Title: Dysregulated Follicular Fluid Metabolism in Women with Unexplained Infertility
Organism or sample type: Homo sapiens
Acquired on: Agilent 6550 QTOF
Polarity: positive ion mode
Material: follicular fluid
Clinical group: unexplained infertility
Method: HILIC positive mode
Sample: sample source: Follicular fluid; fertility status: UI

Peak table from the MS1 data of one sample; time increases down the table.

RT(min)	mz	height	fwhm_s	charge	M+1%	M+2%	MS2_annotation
17.07	276.091	1.1e4	150	-	-	-
17.07	334.177	1.1e4	471	1	25	-
17.16	336.156	2.4e4	409	-	-	-
17.16	593.593	1.6e4	51	1	41	9
17.22	249.075	1.2e5	387	1	11	-
17.22	262.070	2.5e4	392	1	14	-
17.22	333.106	2.3e4	384	-	-	-
17.30	257.199	1.5e4	30	1	14	-
17.35	217.168	3.2e5	29	1	14	-
17.35	279.135	4.2e4	476	-	-	-
17.35	350.171	3.2e4	414	1	25	-
17.35	240.124	1.4e4	400	-	-	-
17.35	250.986	1.3e4	51	-	-	-
17.35	265.119	1.2e4	412	1	23	-
17.35	364.187	1.2e4	406	1	24	-
17.50	275.102	2.4e4	262	-	-	-
17.50	455.115	2.4e4	34	1	25	10
17.50	234.075	1.0e4	43	-	-	-
17.50	901.719	1.0e4	17	1	63	-
17.58	896.764	3.7e4	17	1	61	-
17.58	903.733	1.6e4	20	1	59	-
17.58	794.717	1.5e4	20	1	53	-
17.58	877.719	1.5e4	20	1	54	-
17.64	874.780	1.4e5	22	1	55	-
17.64	898.779	7.0e4	20	1	53	-
17.64	900.794	6.7e4	22	1	52	-
17.64	872.764	6.2e4	20	1	54	-
17.64	848.764	4.6e4	22	1	57	-
17.64	822.748	2.7e4	22	1	50	-
17.64	879.735	2.6e4	22	1	56	-
17.64	796.732	1.7e4	22	1	49	15
17.64	808.732	1.7e4	22	1	52	-
17.64	820.732	1.6e4	20	1	53	-
17.64	846.748	1.6e4	20	1	58	-
17.64	905.749	1.2e4	22	1	46	-
17.64	834.747	1.2e4	22	1	56	-
17.72	876.795	1.3e5	21	1	52	21
17.72	902.810	5.7e4	21	1	52	29	C57H108NO6+
17.72	850.779	5.4e4	21	1	51	23
17.72	824.763	1.9e4	21	1	48	14
17.72	881.749	1.9e4	21	1	57	24
17.72	836.763	1.5e4	25	1	46	-
17.72	810.747	1.4e4	25	1	51	-
17.78	338.339	1.9e4	271	-	-	-
17.87	200.093	9.9e3	98	-	-	-
18.02	177.056	2.0e4	120	1	11	-
18.02	135.009	1.5e4	158	-	-	-
18.08	159.046	5.9e4	126	1	10	-
18.17	137.025	1.2e4	102	-	-	-
18.32	191.072	1.1e4	171	-	-	-
21.97	250.986	1.6e5	24	-	-	-
21.97	294.949	1.1e5	19	-	-	-
21.97	272.967	8.1e4	19	-	-	-
21.97	310.923	2.8e4	24	-	-	-
21.97	265.001	1.8e4	24	-	-	-
21.97	223.975	1.0e4	19	-	-	-
22.13	241.146	3.8e4	35	1	15	-
22.47	357.144	1.9e4	32	1	20	-
22.47	371.160	1.5e4	33	1	23	-
